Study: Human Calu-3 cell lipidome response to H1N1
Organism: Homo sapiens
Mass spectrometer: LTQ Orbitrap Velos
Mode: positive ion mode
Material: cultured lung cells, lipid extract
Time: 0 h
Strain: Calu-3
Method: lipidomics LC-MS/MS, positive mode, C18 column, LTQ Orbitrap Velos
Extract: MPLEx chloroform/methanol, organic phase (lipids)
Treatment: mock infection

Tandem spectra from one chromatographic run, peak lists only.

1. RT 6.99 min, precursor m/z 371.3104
101.058(0.19) 105.032(0.18) 111.043(0.54) 116.966(0.10) 129.053(0.62) 147.063(0.14) 195.033(1.00) 197.098(0.16) 268.260(0.68) 285.006(0.13) 310.993(0.08) 329.002(0.12) 355.065(0.14) 361.958(0.08)

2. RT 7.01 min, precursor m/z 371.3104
128.981(0.22) 147.041(0.30) 241.102(0.32) 259.097(1.00) 268.282(0.28) 271.043(0.03) 311.258(0.05) 325.113(0.04) 327.004(0.03) 329.054(0.06) 339.368(0.04) 353.126(0.24) 354.136(0.09) 355.157(0.38)

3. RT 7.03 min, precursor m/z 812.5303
207.957(1.00) 454.225(0.13) 582.963(0.06) 605.583(0.83) 627.702(0.65) 714.689(0.51) 724.965(0.09) 725.598(0.70) 728.151(0.06) 748.044(0.07) 752.475(0.10) 794.331(0.12) 795.639(0.09) 798.582(0.06)

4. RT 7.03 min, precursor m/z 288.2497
106.085(1.00) 177.065(0.06) 178.068(0.14) 227.197(0.33) 265.937(0.05) 270.239(0.05) 288.250(0.26)

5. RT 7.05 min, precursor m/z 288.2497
88.119(0.14) 106.103(1.00) 177.040(0.08) 191.061(0.05) 211.087(0.04) 225.058(0.05) 227.094(0.45) 237.091(0.04) 243.919(0.07) 245.105(0.04) 246.279(0.06) 253.089(0.04) 270.189(0.25) 271.164(0.31)

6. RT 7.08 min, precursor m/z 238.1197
106.124(0.08) 117.109(0.25) 118.128(0.25) 156.042(0.07) 160.035(0.13) 177.980(0.11) 182.118(0.07) 193.081(0.10) 194.198(0.08) 194.979(0.70) 196.077(0.61) 202.175(0.08) 220.075(1.00) 221.122(0.55)

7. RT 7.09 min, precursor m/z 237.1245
91.053(0.02) 105.032(0.49) 115.053(0.02) 116.967(0.57) 117.068(1.00) 134.977(0.07) 152.988(0.02) 195.033(0.68) 227.922(0.05) 237.124(0.50)

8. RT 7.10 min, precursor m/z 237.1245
104.978(0.16) 117.032(0.16) 135.020(0.03) 177.053(0.04) 191.091(0.04) 193.123(0.03) 194.986(1.00) 209.016(0.02) 209.957(0.02) 219.096(0.35)

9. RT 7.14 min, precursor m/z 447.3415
120.981(0.06) 138.991(0.12) 149.021(0.15) 179.032(0.13) 300.842(0.05) 316.854(0.16) 318.851(0.41) 328.846(0.13) 356.896(0.15) 358.894(0.34) 367.742(0.10) 389.771(0.05) 407.783(1.00) 417.780(0.18)

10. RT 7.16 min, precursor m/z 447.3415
99.118(0.13) 269.213(0.13) 289.150(0.65) 307.126(0.69) 351.158(0.16) 384.099(0.18) 387.202(0.30) 389.199(0.19) 404.271(0.24) 405.024(0.19) 417.749(0.18) 429.235(1.00) 430.071(0.40) 431.137(0.62)

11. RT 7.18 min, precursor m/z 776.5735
183.954(0.06) 344.098(0.04) 384.371(0.04) 529.446(0.04) 531.753(0.05) 591.654(1.00) 594.346(0.04) 629.339(0.09) 642.388(0.04) 676.368(0.04) 700.359(0.05) 758.241(0.11) 759.357(0.06) 763.670(0.07)

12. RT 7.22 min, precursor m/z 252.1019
113.996(0.06) 117.122(0.09) 182.114(0.09) 192.035(0.22) 193.152(0.05) 196.074(0.48) 206.234(0.23) 207.207(0.12) 209.153(0.07) 216.155(0.08) 220.125(1.00) 224.180(0.07) 235.135(0.52) 237.015(0.06)
